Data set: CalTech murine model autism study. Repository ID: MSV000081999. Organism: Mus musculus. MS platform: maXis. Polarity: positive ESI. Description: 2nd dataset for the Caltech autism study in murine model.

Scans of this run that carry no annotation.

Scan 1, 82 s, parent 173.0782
81.0154,6 84.9589,25 102.9655,2 120.9843,5
130.9813,5 131.9984,9 143.9912,14 149.0003,5
150.0120,4 155.9724,4 162.0049,4 165.0052,4
166.9834,5 167.9434,5 173.0771,100

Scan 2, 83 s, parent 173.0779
84.9547,7 86.9666,5 121.0718,3 121.1032,9
121.1282,4 125.9847,25 132.0005,4 132.0298,5
133.9771,5 138.9869,9 143.9983,18 146.9986,6
149.9340,9 150.0171,6 152.0051,4 162.0111,4
163.9651,4 173.0777,100

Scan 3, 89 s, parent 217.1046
84.9589,19 90.0538,8 102.9689,12 141.0008,8
144.0743,4 147.9902,7 161.1295,5 176.9862,7
183.0161,6 195.0177,8 195.9424,7 198.0786,9
200.0599,7 212.9513,7 212.9914,7 217.1044,100

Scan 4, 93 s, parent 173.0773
84.9577,12 109.0945,6 121.0340,7 131.9459,5
139.0230,6 143.8392,4 148.9982,6 149.0107,6
166.0279,8 167.9692,7 173.0769,100

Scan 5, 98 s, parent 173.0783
84.9586,22 86.1017,9 106.1214,12 128.9856,6
129.9390,5 130.9906,7 132.0046,5 132.9605,6
137.0173,9 139.0217,12 145.0010,6 150.0146,21
152.0462,10 154.9681,6 155.9720,3 173.0779,100

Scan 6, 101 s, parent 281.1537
86.0960,14 124.0867,6 150.0754,8 158.0721,10
158.0910,8 159.0746,6 173.1284,100 174.1311,16
175.1173,25 201.1247,17 214.1189,7 229.1270,11
246.1535,17 247.1561,9 250.1048,6 272.1509,8
279.2043,6 281.1540,28

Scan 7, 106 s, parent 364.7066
86.0949,5 158.0912,6 171.1156,6 173.0894,5
175.1156,7 176.1223,4 211.1467,10 231.0039,4
232.1377,4 248.1211,5 251.1303,4 281.1587,4
308.1652,61 308.6637,11 329.1568,9 346.1761,5
355.6928,6 364.7065,100

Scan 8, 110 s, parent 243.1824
84.0782,5 85.0617,8 102.0814,7 123.1173,25
149.0152,5 155.9730,6 159.0240,5 173.9637,7
175.0559,5 184.2068,7 208.0199,9 214.9285,6
218.9910,14 221.1437,7 221.9615,7 227.1091,5
231.0583,7 243.1812,100

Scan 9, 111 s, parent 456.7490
86.0951,8 116.0687,2 157.0970,11 158.0914,2
171.1122,2 175.1182,1 183.1469,3 185.0918,9
186.0986,2 232.1405,3 298.1766,8 308.1621,4
312.1349,1 364.7094,5 365.2092,2 413.2343,2
417.2198,3 456.7491,100

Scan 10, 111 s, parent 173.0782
84.9567,5 104.0462,3 131.9069,3 131.9171,5
132.0011,4 140.1245,5 150.0122,12 160.0958,4
162.0020,5 167.9804,5 170.0469,5 173.0768,100

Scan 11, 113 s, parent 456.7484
157.0952,20 158.0896,8 173.0893,9 183.1031,4
185.0912,18 186.0932,7 215.1153,5 232.1404,5
270.1699,5 276.9759,6 284.1093,5 298.1774,13
329.9350,6 330.1463,5 399.2141,5 401.4453,5
449.5437,5 456.7474,100

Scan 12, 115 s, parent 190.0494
95.0823,8 96.9953,8 121.9551,15 144.0415,26
146.9938,11 151.0276,15 159.0087,10 162.0548,13
167.9755,10 172.0380,15 181.0361,12 183.9488,10
190.0514,100

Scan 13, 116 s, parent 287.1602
120.0808,100 124.0902,9 130.0856,8 166.0872,26
195.1170,10 196.1128,7 208.0148,8 223.9970,7
227.2023,9 230.9865,8 247.0291,8 254.1558,51
255.1714,10 268.2107,10 269.0068,9 269.2088,11
276.0924,7 278.1244,8

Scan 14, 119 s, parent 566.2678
86.0936,33 120.0822,36 129.1003,43 171.0775,22
186.1209,20 189.0892,52 217.0797,59 227.1072,22
328.1158,23 331.1654,52 388.2126,25 445.2524,100
509.2304,24 518.2377,39 518.7473,24 559.9332,37
561.7415,28 566.2701,50

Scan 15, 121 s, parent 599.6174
120.0808,60 129.1023,23 141.0688,19 175.1211,34
185.0917,30 189.0867,60 203.1004,31 217.0809,59
331.2026,25 332.1449,20 388.2104,26 389.2424,39
445.2516,89 569.2620,45 569.7540,30 574.2915,32
593.6271,31 599.6185,100

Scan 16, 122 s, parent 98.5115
87.0053,100 96.0066,54

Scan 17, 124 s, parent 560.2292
97.9926,3 171.0770,4 175.1059,7 189.0902,12
217.0797,10 231.0934,3 237.1109,3 313.1362,3
510.2178,4 512.4388,3 527.2090,3 528.4944,3
539.5201,3 539.8906,3 553.2330,3 554.5156,3
554.5736,6 560.2335,100

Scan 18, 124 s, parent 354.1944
93.0685,13 112.0872,17 120.0811,100 127.0839,16
136.0750,16 175.1160,26 185.0884,19 190.0995,24
210.1254,25 217.1335,19 254.1583,19 264.1513,13
268.9671,13 299.1548,14 321.6654,27 322.2009,14
347.1960,13 348.1885,54

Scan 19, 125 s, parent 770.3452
102.0529,13 129.0994,13 144.0643,7 159.0660,6
168.1071,8 175.1056,17 186.1200,8 195.1169,6
199.0709,13 217.0798,12 283.1125,6 286.9199,7
289.1488,11 373.1803,8 505.2243,6 712.2821,6
766.3828,6 770.3419,100

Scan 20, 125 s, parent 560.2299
159.0743,11 168.0698,10 171.0717,10 276.0956,11
289.1573,8 382.9624,10 392.6672,9 395.4831,12
395.9585,9 401.1074,8 439.4014,9 488.5369,9
510.0001,8 518.5332,14 550.7201,8 554.2244,11
554.9200,8 560.2284,100

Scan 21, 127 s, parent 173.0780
86.0976,13 87.9769,2 128.1080,13 129.1081,2
131.0272,2 131.9301,3 132.0007,7 132.1042,17
132.8759,2 133.0901,2 134.1671,4 146.0566,2
148.1187,2 150.0155,14 151.0200,2 156.1008,6
164.1257,3 173.0779,100

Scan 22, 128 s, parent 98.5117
95.0122,19 96.0104,35 96.5101,14 98.5113,100

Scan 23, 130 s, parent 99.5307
77.9986,23 82.0664,12 87.0038,100 88.0207,20
96.0102,68 96.0786,26 98.0289,20

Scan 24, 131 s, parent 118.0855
107.0243,17 118.0861,100

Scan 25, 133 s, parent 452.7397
120.0782,6 127.0940,6 237.1332,15 254.1361,9
256.1765,6 263.1378,95 264.1489,10 274.1490,6
304.8799,7 350.1724,9 351.1741,7 361.1980,14
370.2007,42 407.0781,6 408.2379,11 414.9165,7
443.7383,12 452.7387,100

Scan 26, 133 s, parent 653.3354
159.0991,3 197.0907,3 203.0532,5 209.0464,3
230.9268,3 370.9115,3 382.7142,3 422.0884,3
425.7078,3 435.1195,3 529.5684,3 539.4570,3
548.0001,3 550.2926,3 558.9828,3 562.0510,3
592.6210,4 653.3355,100

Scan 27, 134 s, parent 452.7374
120.0802,13 167.1132,5 185.0903,6 237.1350,6
254.1584,5 263.1401,80 264.1418,7 274.1512,5
312.6612,5 321.6666,7 346.6620,5 350.1688,9
361.1936,14 361.7066,5 370.1996,18 370.6989,10
391.1018,4 452.7375,100

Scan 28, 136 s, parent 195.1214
74.9299,26 89.0541,31 97.9898,9 98.0510,26
130.0656,16 134.0686,21 151.0920,24 152.0950,19
171.0518,27 171.9806,17 172.9910,21 176.9741,18
177.9602,24 182.0494,30 188.0176,26 188.9502,15
189.9691,18 195.1205,100

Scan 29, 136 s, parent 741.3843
133.0794,5 143.9861,4 218.0402,5 260.0923,4
297.1901,4 311.9832,4 552.2103,4 580.8917,6
602.9490,5 621.9131,6 639.3738,4 641.3921,4
652.1466,8 690.0770,5 738.0986,5 738.4662,9
738.8262,5 741.3891,100

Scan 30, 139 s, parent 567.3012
89.0605,10 133.0852,8 177.1133,5 329.2004,3
437.2367,5 468.1019,4 526.5044,16 526.9967,3
556.2552,4 556.3072,19 556.6253,3 556.8092,11
557.3022,3 564.2905,26 564.7982,14 564.8389,6
565.2943,6 567.2994,100

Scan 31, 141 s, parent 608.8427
89.0598,35 129.0999,12 133.0860,52 145.0165,13
151.0995,15 177.1124,33 195.1236,14 207.0534,14
243.1215,16 287.1506,13 331.1758,13 349.1870,17
371.2125,13 526.5083,14 598.3639,21 600.3342,87
600.8372,55 608.8475,100

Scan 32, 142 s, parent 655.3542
89.0595,9 133.0858,7 175.0939,2 177.1107,3
261.1332,5 305.1551,3 331.1754,4 375.2000,2
437.2351,3 481.2570,3 644.3606,12 644.8578,9
645.3591,4 652.3406,30 652.8512,24 653.3581,10
653.8478,5 655.3525,100

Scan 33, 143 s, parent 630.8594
89.0572,54 133.0848,86 137.0189,18 175.0976,23
177.1116,71 233.0706,18 239.1520,24 251.0848,36
305.1555,38 437.2292,41 462.8215,20 481.2539,19
580.3614,18 611.3640,40 619.8613,45 622.3500,100
622.8609,35 624.9489,18

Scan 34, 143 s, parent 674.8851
89.0600,72 111.0416,13 133.0844,82 134.0888,16
177.1093,30 221.1414,12 233.0676,18 243.1193,13
327.1948,12 393.2162,13 437.2388,26 481.2626,30
525.2883,21 663.8935,18 666.3763,100 666.8758,58
667.3693,35 672.4183,12

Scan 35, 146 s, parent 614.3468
86.0953,63 132.0836,22 133.0864,28 155.0689,26
245.1708,19 331.2581,56 501.2726,33 534.7921,20
541.3696,21 548.7988,69 549.2881,22 549.8018,23
550.2667,20 605.8382,20 606.3284,21 611.3223,22
611.4753,19 614.3482,100

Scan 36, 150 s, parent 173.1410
81.0677,43 84.0793,77 90.9014,29 94.0725,100
98.0912,17 104.0660,29 122.0178,23 127.0851,34
130.0916,51 131.9791,48 134.0329,31 150.0052,69
158.0587,42

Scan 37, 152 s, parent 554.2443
89.0581,12 100.0499,8 133.0854,28 221.1404,12
271.1326,9 363.8843,13 370.8801,10 437.2385,8
500.2155,14 500.2393,15 518.2236,22 519.2284,10
535.7827,10 536.2397,44 537.2458,16 552.2223,8
552.6435,11 554.2507,100

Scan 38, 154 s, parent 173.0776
132.0992,3 133.0027,3 149.9410,10 150.0116,10
156.1151,4 167.9568,6 173.0773,100

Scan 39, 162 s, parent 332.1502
114.0527,3 130.0478,6 138.0593,2 142.0500,7
156.0606,3 159.0783,2 160.0032,34 160.0584,2
161.0016,3 174.0793,4 184.0587,16 202.0078,4
202.0665,3 220.0253,15 220.0803,3 222.0301,4
330.2271,4 332.1516,100

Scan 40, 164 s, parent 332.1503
114.0599,2 130.0501,4 141.0208,2 160.0028,33
160.0542,4 162.0176,3 184.0680,3 185.0710,3
202.0102,3 220.0256,16 220.0790,3 228.1952,2
230.0461,4 232.1678,2 273.0133,2 288.0496,2
295.0800,2 332.1497,100

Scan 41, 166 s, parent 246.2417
86.0974,8 88.0758,6 102.0891,5 121.0265,5
131.0815,6 138.0548,6 149.0134,4 187.0911,3
189.9961,6 191.0207,4 215.9545,10 217.0536,4
217.1705,10 229.0362,7 246.2451,100

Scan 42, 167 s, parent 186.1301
93.0341,15 99.0601,8 107.0542,13 113.9619,7
117.9768,6 127.0920,8 128.0690,22 133.0308,6
135.9440,13 142.0862,24 143.9953,17 145.0676,10
145.1004,30 163.1136,100 164.1214,7 181.1234,23
182.1328,7 186.1299,23

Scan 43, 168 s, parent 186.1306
75.0115,10 75.0241,18 89.0407,17 107.0521,8
114.9656,8 115.9595,9 116.9830,8 121.0703,10
127.0978,21 145.1027,31 163.1152,100 164.0632,14
165.0480,13 169.0536,9 179.9502,8 181.1248,41
182.1238,8 186.1320,32

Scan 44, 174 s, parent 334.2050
88.0377,5 121.0608,2 128.0693,5 133.0314,8
133.1030,1 134.0323,1 147.1165,1 162.0598,7
163.0601,2 176.0725,14 177.0747,2 222.0798,19
223.0841,3 227.1942,1 288.1958,6 316.1888,1
332.1000,1 334.2049,100

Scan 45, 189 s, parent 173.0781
76.9280,4 90.8988,2 128.9928,5 131.9308,2
131.9977,3 133.0057,4 149.9361,7 150.0130,18
154.9596,3 171.0175,5 173.0776,100

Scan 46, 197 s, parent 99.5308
87.0034,100 88.0127,29 96.0085,23

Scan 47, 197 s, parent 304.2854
104.0698,9 111.9949,10 112.1140,10 118.0884,12
122.0824,16 130.9377,11 132.0584,8 149.0042,9
165.1686,9 167.1279,8 206.9668,8 235.0134,9
255.1152,7 263.1500,8 265.8454,12 269.1263,10
275.0912,8 304.2884,100

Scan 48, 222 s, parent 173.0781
80.9445,4 130.0609,5 131.0249,7 131.9305,7
132.0015,4 149.9385,11 150.0112,14 156.1084,8
173.0770,100

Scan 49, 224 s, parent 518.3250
86.0976,5 104.1102,6 184.0724,100 247.9431,6
258.1007,5 274.7868,6 293.2081,6 313.0102,6
351.9413,5 368.4295,5 401.6885,9 438.1945,10
457.7121,6 469.0038,6 485.2259,6 490.0059,6
507.5004,6 518.3288,67

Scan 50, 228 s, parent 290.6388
104.1077,68 112.9810,40 118.9201,29 133.0875,28
154.9429,31 159.8735,30 167.9323,33 171.0086,32
177.9755,25 184.0731,100 190.9752,25 198.9673,44
206.0518,26 216.9769,40 240.0953,25 248.0033,35
262.0760,28 289.1254,50

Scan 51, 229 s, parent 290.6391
86.0985,23 91.0560,30 104.1052,78 112.9907,31
165.0561,29 167.0316,22 173.0514,31 180.9560,51
181.0245,30 184.0758,100 205.8649,34 216.9776,49
224.0265,22 228.9793,38 241.1070,38 250.0343,30
254.1178,24 261.1028,26

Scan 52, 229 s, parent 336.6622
81.0704,29 99.9861,28 158.0094,28 177.0212,44
185.9855,30 195.0684,25 216.9814,25 249.0112,38
254.9826,33 258.0450,30 262.9902,34 271.8761,28
277.1465,30 290.0897,27 291.1378,100 301.9599,26
317.9709,33 334.7072,26

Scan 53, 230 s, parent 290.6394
81.0722,31 104.1063,51 112.9940,28 139.0358,26
159.0641,24 184.0741,100 192.9555,46 193.9939,42
198.9673,33 211.9958,39 213.1645,25 224.1038,28
225.1084,34 244.0217,27 245.9857,27 264.9971,23
275.0016,31 284.8806,24

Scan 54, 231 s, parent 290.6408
80.9486,36 112.9802,44 121.0612,34 156.8007,56
162.9431,32 169.0534,32 180.9553,32 184.0716,100
184.1789,29 202.0543,25 215.0028,25 215.0573,40
227.2083,28 231.0835,39 246.9594,28 263.9904,35
270.9428,34 282.1358,30

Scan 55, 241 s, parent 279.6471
85.0271,18 104.1068,56 112.9881,24 121.1026,24
124.1218,21 164.9859,19 166.0638,24 169.0534,22
180.9524,20 184.0747,100 185.9308,22 214.9115,25
217.9857,21 235.1693,43 240.0992,92 258.1114,19
260.9652,28 278.1453,27

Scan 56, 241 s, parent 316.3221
83.0855,14 102.0065,12 110.0646,7 173.1287,6
198.9677,10 201.1273,5 227.1182,12 240.0093,9
249.1175,7 256.8209,10 279.2058,9 280.1401,13
296.2977,10 316.3237,100

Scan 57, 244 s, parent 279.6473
83.0831,19 86.0959,28 95.0474,13 95.0822,13
124.9983,13 131.0673,21 161.9352,26 180.9546,29
181.9620,13 184.0715,67 187.9746,19 200.1975,15
218.0388,28 226.9336,16 235.1758,16 240.0982,100
240.1548,15 263.1426,16

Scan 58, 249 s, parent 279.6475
95.0841,11 104.0898,11 104.1079,31 118.9233,14
124.9993,15 136.9300,12 139.0303,10 149.0132,11
158.0380,14 162.9496,15 163.0110,11 167.0428,14
184.0731,100 210.9673,14 228.9809,27 240.0991,19
250.1118,12 271.1442,22

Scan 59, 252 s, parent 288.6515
104.1051,79 109.0947,38 125.0004,58 130.9778,28
130.9984,34 133.9432,33 149.0101,33 151.0180,35
184.0750,93 186.0142,30 195.0539,32 199.9344,30
216.9876,30 240.0980,100 256.0039,74 270.9610,34
274.0051,32 287.1385,33

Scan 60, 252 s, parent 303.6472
86.0970,27 91.0555,20 104.1049,47 107.0841,19
112.9889,19 118.9214,17 125.0001,31 136.9317,15
145.0995,19 154.9382,31 167.0334,21 180.9555,43
184.0730,100 216.9781,31 228.9801,25 240.0990,47
256.1053,15 265.1057,20

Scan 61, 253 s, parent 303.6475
93.0682,15 104.1041,38 118.9226,19 130.9856,13
136.9299,15 156.9802,14 167.0445,14 172.0351,13
172.9518,16 180.9602,20 184.0756,100 198.9709,17
228.9760,38 240.0985,31 241.1059,14 246.9834,26
281.1679,16 295.0167,14

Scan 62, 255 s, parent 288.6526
104.1097,35 113.0532,25 136.9281,37 147.0148,38
184.0764,73 185.0756,50 185.9926,23 196.0161,35
206.9515,29 214.9366,51 227.1908,23 231.1290,29
240.1038,55 252.9516,33 255.9999,100 270.9702,63
274.0138,41 287.1271,37

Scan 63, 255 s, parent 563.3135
104.1063,39 124.9997,11 184.0732,100 503.2014,3
507.2536,8 508.2465,4 550.3251,6 563.3146,17

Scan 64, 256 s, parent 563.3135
86.0962,3 104.1063,40 124.9981,12 184.0732,100
258.1114,4 367.1919,3 507.2465,12 508.2488,5
550.3347,4 563.3136,33

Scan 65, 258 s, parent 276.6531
81.0658,71 112.9906,57 125.0001,94 131.0026,35
136.9204,63 148.0373,75 175.0590,65 178.9164,57
184.0699,100 191.0798,47 192.9518,61 198.9710,61
199.9847,43 221.0765,37 235.0509,31 240.0931,31
267.7628,51 275.1015,57

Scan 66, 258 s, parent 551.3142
81.0712,9 104.1072,20 105.1049,6 184.0736,51
187.0736,6 198.9668,9 216.9804,8 240.0932,7
252.9254,8 313.2769,6 389.1046,5 496.3457,7
526.3187,14 532.2441,6 545.3344,6 549.0472,8
549.0987,8 551.3137,100

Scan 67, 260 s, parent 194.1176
89.0584,17 118.9705,7 131.0010,6 134.0699,7
134.9997,7 135.0461,21 136.0421,8 170.0026,10
172.0729,9 175.0969,13 177.0074,8 181.0913,8
194.1151,100

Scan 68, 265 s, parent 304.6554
96.0878,92 104.1068,72 118.9196,85 148.8945,69
149.0097,64 159.0257,82 159.1940,100 182.0552,82
184.0743,64 188.9605,62 216.9710,67 228.8609,49
230.9859,56 240.0909,85 241.1936,64 250.0136,82
297.0142,49 297.1586,82

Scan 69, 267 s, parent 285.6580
95.0842,29 104.1037,18 119.9259,19 124.9980,36
136.9325,23 137.8273,20 138.9887,21 139.0266,30
184.0757,100 198.9687,19 210.9811,34 230.9911,23
256.1220,22 258.0469,27 267.8025,23 268.1148,25
277.1253,21 277.1480,31

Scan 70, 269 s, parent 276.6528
104.1036,39 112.9913,45 163.9528,29 165.0332,24
180.9554,28 181.0377,31 184.0732,100 185.0742,34
198.9567,23 211.9412,27 216.9556,43 226.0102,25
228.9846,35 234.9968,30 250.9861,31 258.0238,28
267.7389,35 269.3012,42

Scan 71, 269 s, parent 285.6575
85.1043,42 104.1069,50 136.9281,54 149.0138,84
154.9336,36 167.0221,34 167.0437,33 172.9494,36
184.0754,100 192.9612,42 240.1021,41 254.9858,61
262.1206,33 264.0502,36 268.1508,38 270.1878,54
276.8725,43 277.1565,61

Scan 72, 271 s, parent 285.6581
122.1014,28 162.9320,47 163.9623,57 166.0454,30
167.0452,68 172.9533,47 175.0833,62 177.0425,38
180.9581,55 184.0745,100 185.0798,77 192.9665,66
217.9815,40 227.0280,36 228.9823,98 275.9188,38
277.1448,83 280.8300,34

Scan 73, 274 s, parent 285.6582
104.1072,95 116.0014,48 124.9974,100 154.9474,41
184.0757,59 189.9500,38 215.1356,45 216.9793,41
226.2144,70 228.9639,46 240.0387,36 240.2387,41
245.0896,41 254.0367,48 268.1518,52 275.6934,54
276.8136,91 277.1570,73

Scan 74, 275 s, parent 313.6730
77.9547,12 83.0823,13 97.0766,9 104.1082,10
125.0022,19 132.0000,10 154.9411,10 165.9805,11
184.0730,10 185.0774,14 190.9126,10 214.9406,11
268.1471,10 271.9884,11 274.8112,10 277.1462,16
284.7629,9 313.6696,100
